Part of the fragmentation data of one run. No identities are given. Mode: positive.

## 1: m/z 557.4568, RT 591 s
[135.1118] 2 | [137.0066] 11 | [158.9396] 3 | [171.1470] 2 | [177.1482] 4 | [191.0051] 9 | [205.1438] 6 | [213.1219] 4 | [227.0364] 4 | [241.1998] 2 | [255.2037] 3 | [259.2216] 2 | [265.1633] 3 | [283.1099] 50 | [301.1397] 25 | [539.3723] 100

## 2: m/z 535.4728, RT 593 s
[120.9879] 4 | [123.0761] 6 | [135.0153] 29 | [137.0502] 12 | [149.1196] 8 | [151.0717] 2 | [153.1021] 6 | [165.1199] 4 | [179.0788] 3 | [191.0991] 27 | [209.0958] 100 | [247.2109] 2 | [253.1901] 36 | [265.2430] 11 | [271.1459] 3 | [461.4750] 10 | [479.1991] 3 | [517.3708] 15

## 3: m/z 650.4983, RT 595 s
[181.0898] 28 | [184.0559] 100 | [185.1268] 21 | [191.1458] 22 | [217.1443] 16 | [219.0948] 16 | [239.0420] 25 | [249.2119] 17 | [299.1530] 20 | [331.1832] 43 | [339.3513] 33 | [363.3400] 24 | [573.2696] 51 | [587.3096] 45 | [603.9312] 18 | [605.4368] 47 | [632.4523] 54 | [633.3231] 22

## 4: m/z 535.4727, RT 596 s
[123.0752] 9 | [135.0569] 21 | [137.0891] 8 | [139.0897] 4 | [149.1040] 10 | [151.1276] 8 | [153.0934] 3 | [179.1259] 3 | [191.0633] 25 | [209.1064] 100 | [235.2009] 5 | [253.0316] 41 | [265.1370] 10 | [267.2616] 5 | [309.3121] 5 | [461.5302] 9 | [516.8296] 6 | [517.4738] 10

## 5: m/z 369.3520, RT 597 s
[135.0027] 56 | [147.0423] 60 | [149.0156] 44 | [161.0640] 69 | [175.0555] 38 | [189.0758] 52 | [203.0927] 52 | [215.1772] 42 | [217.1113] 25 | [219.1725] 22 | [229.1091] 38 | [233.1256] 58 | [243.1203] 100 | [247.1917] 24 | [257.1548] 60 | [259.2382] 48 | [273.1777] 44 | [287.1766] 53

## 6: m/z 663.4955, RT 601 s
[206.2198] 11 | [225.1372] 12 | [287.1385] 11 | [407.3232] 11 | [465.3348] 13 | [518.3604] 15 | [551.3416] 27 | [577.5140] 10 | [586.5830] 11 | [595.4647] 24 | [603.5601] 16 | [606.8513] 19 | [607.5474] 21 | [617.4131] 11 | [629.1337] 18 | [645.5454] 100 | [646.6778] 10 | [651.7920] 29

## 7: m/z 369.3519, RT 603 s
[135.0042] 60 | [147.0281] 62 | [149.0301] 38 | [161.0430] 66 | [163.0137] 23 | [175.0654] 37 | [189.0861] 46 | [203.1146] 48 | [215.0999] 45 | [217.0950] 29 | [229.1523] 42 | [233.1035] 54 | [243.0992] 100 | [247.1344] 25 | [257.1449] 56 | [259.1118] 51 | [273.2735] 34 | [287.2006] 56

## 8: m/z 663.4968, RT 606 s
[227.0050] 20 | [245.1357] 11 | [291.1395] 13 | [407.3257] 25 | [465.1415] 10 | [522.4194] 12 | [533.3140] 13 | [550.3058] 11 | [551.3641] 15 | [595.5427] 20 | [600.4734] 50 | [603.6298] 33 | [607.3436] 59 | [609.5112] 12 | [618.4514] 19 | [631.5545] 26 | [637.4511] 18 | [645.4021] 100

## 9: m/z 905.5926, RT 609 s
[255.3231] 33 | [283.0783] 47 | [286.9352] 66 | [289.0793] 13 | [577.3171] 8 | [579.2800] 16 | [599.5202] 24 | [600.4528] 100 | [605.4703] 15 | [627.6788] 6 | [645.3931] 84 | [645.9091] 6 | [821.5865] 7 | [838.0427] 6 | [845.5159] 28 | [859.6111] 9 | [887.6600] 35 | [889.0560] 7

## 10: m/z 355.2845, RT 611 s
[80.9679] 5 | [85.0351] 4 | [94.9331] 37 | [109.0679] 13 | [126.9540] 97 | [136.9999] 10 | [154.9915] 100 | [266.9588] 14

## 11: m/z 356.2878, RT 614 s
[81.0441] 5 | [81.9993] 3 | [85.0648] 4 | [94.9459] 42 | [95.9492] 7 | [108.9683] 14 | [110.1041] 2 | [126.9647] 95 | [127.9510] 19 | [137.1252] 13 | [154.9929] 100 | [156.0041] 24 | [267.0606] 3 | [267.9974] 8

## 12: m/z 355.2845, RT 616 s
[81.0252] 4 | [85.0374] 3 | [94.9530] 34 | [108.9867] 14 | [126.9623] 90 | [137.0071] 11 | [155.0038] 100 | [266.9356] 12

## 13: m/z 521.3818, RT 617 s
[267.2372] 5 | [327.1699] 10 | [349.1646] 42 | [355.1955] 30 | [377.2072] 100

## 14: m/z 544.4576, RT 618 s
[264.2365] 100 | [327.1720] 23 | [355.2791] 14 | [383.3663] 42 | [446.3474] 57 | [526.3296] 5 | [527.1900] 2

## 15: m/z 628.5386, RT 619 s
[203.1188] 3 | [269.1528] 5 | [341.2576] 100 | [342.2899] 47 | [343.2193] 3 | [369.3102] 12

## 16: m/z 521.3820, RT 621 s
[267.1229] 4 | [327.1539] 10 | [349.1532] 43 | [355.1751] 34 | [377.2100] 100

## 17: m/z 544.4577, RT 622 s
[264.1903] 100 | [327.2420] 22 | [355.2701] 16 | [383.2360] 42 | [446.2935] 59 | [526.2208] 9

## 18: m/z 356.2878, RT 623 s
[81.0702] 6 | [85.0259] 4 | [94.9604] 39 | [95.9338] 7 | [109.0978] 14 | [110.0864] 4 | [126.9856] 100 | [127.9839] 20 | [137.1289] 11 | [138.1521] 3 | [155.0010] 99 | [156.0050] 25 | [267.1310] 3 | [268.0282] 4

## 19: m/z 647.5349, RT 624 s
[183.9750] 100 | [283.1754] 5 | [314.9098] 3 | [345.3768] 3 | [361.1365] 5 | [429.2703] 5 | [449.5378] 3 | [503.1860] 4 | [535.5721] 3 | [557.4678] 23 | [579.5551] 11 | [583.1877] 4 | [584.2609] 5 | [589.1266] 5 | [615.3094] 21 | [629.4828] 28 | [630.4517] 5 | [637.9583] 3

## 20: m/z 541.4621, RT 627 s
[159.1528] 4 | [171.0488] 4 | [175.1024] 3 | [189.1958] 3 | [191.2209] 4 | [197.2105] 5 | [211.1322] 11 | [215.0440] 26 | [225.2217] 3 | [255.2577] 2 | [257.1828] 4 | [267.1250] 44 | [283.2592] 11 | [284.2147] 12 | [285.1613] 100 | [303.2977] 3 | [523.3021] 29 | [524.2399] 7

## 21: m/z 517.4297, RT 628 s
[327.2224] 26 | [328.2203] 44 | [355.1732] 42 | [356.2299] 100

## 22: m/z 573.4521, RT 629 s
[162.8849] 5 | [165.0943] 8 | [175.1120] 6 | [191.1872] 10 | [199.1448] 23 | [217.0777] 22 | [219.0602] 16 | [223.1325] 8 | [239.1987] 6 | [257.1743] 7 | [275.1254] 9 | [281.1485] 14 | [299.2049] 83 | [313.2535] 17 | [317.1392] 86 | [319.2686] 5 | [335.2198] 6 | [555.3522] 100

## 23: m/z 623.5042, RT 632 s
[157.0992] 12 | [171.0638] 13 | [173.0341] 15 | [181.1036] 16 | [185.1393] 15 | [195.1695] 12 | [199.2466] 12 | [201.1620] 14 | [211.1459] 14 | [213.0865] 17 | [223.1233] 15 | [225.1447] 12 | [239.1860] 14 | [311.1618] 13 | [313.1879] 100 | [337.1951] 27 | [367.3314] 18 | [605.5063] 30

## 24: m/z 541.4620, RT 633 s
[175.0420] 5 | [177.1362] 6 | [189.1277] 6 | [197.1997] 5 | [201.1567] 6 | [211.1359] 4 | [213.2469] 5 | [215.1639] 27 | [225.1873] 4 | [227.1520] 5 | [243.1696] 5 | [255.2208] 6 | [257.1424] 6 | [267.1453] 39 | [283.2610] 6 | [284.1667] 10 | [285.1440] 100 | [523.4117] 18

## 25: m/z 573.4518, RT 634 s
[135.1044] 7 | [163.1385] 8 | [175.1712] 9 | [191.1390] 12 | [199.1630] 24 | [217.0626] 24 | [219.1579] 13 | [223.1771] 7 | [231.1823] 7 | [257.2301] 9 | [275.1501] 9 | [281.2857] 7 | [299.1234] 60 | [313.3191] 8 | [316.1832] 7 | [317.1539] 79 | [429.3795] 8 | [555.3181] 100

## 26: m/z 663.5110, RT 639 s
[162.9488] 9 | [255.1883] 23 | [256.2196] 14 | [269.3127] 11 | [437.1391] 13 | [551.3623] 33 | [573.4064] 12 | [576.2659] 19 | [595.3737] 50 | [595.9156] 38 | [600.0461] 9 | [607.3829] 100 | [617.0470] 12 | [618.0455] 47 | [618.6016] 53 | [619.7713] 11 | [641.5820] 15 | [645.5723] 49

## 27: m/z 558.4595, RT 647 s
[137.0235] 8 | [138.0305] 4 | [177.0344] 2 | [191.1209] 4 | [192.0587] 3 | [205.2106] 3 | [213.1689] 2 | [283.1383] 20 | [284.1494] 22 | [301.1434] 9 | [302.1588] 9 | [540.3515] 100

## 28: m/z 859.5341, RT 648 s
[254.9045] 13 | [283.2258] 100 | [343.4074] 8 | [359.3160] 10 | [599.6857] 22 | [602.5975] 8 | [673.4388] 13 | [674.5206] 57 | [744.6777] 8 | [769.4568] 14 | [771.3997] 27 | [772.3061] 40 | [799.3621] 12 | [801.5902] 9 | [812.7651] 9 | [813.5914] 9 | [823.6507] 14 | [841.5148] 64

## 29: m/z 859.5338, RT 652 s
[207.8218] 10 | [283.1378] 100 | [471.2254] 8 | [526.3621] 9 | [555.5926] 12 | [579.5432] 9 | [599.4589] 15 | [651.4930] 9 | [652.4563] 10 | [674.4859] 63 | [744.5557] 19 | [758.7649] 8 | [772.3560] 83 | [790.9513] 9 | [801.4498] 8 | [823.0095] 13 | [823.8148] 10 | [841.6832] 11

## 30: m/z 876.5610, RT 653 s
[475.4135] 3 | [575.5564] 23 | [576.5138] 49 | [577.5575] 30 | [578.5535] 30 | [601.4637] 8 | [602.5104] 42 | [603.4357] 8 | [604.5040] 8 | [668.8623] 3 | [693.4955] 16 | [808.5789] 100 | [816.6055] 6 | [817.5413] 39 | [818.5713] 8 | [840.5265] 5 | [857.6707] 3 | [858.6195] 45

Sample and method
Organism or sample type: Mus musculus
Instrument: LTQ-FT Thermo Scientific
Preparation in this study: Lipid droplets isolated from mouse liver, lipids extracted, diluted 1:50 for TG and 1:3 for phospholipids; reverse-phase C18 UHPLC (Hypersil GOLD) with positive ESI on LTQ-FT Ultra.
Sample: treatment: fed normal chow diet; genotype: wild type; method: phospholipid positive mode LC-MS, FT-ICR; material: hepatocyte lipid droplets
Title: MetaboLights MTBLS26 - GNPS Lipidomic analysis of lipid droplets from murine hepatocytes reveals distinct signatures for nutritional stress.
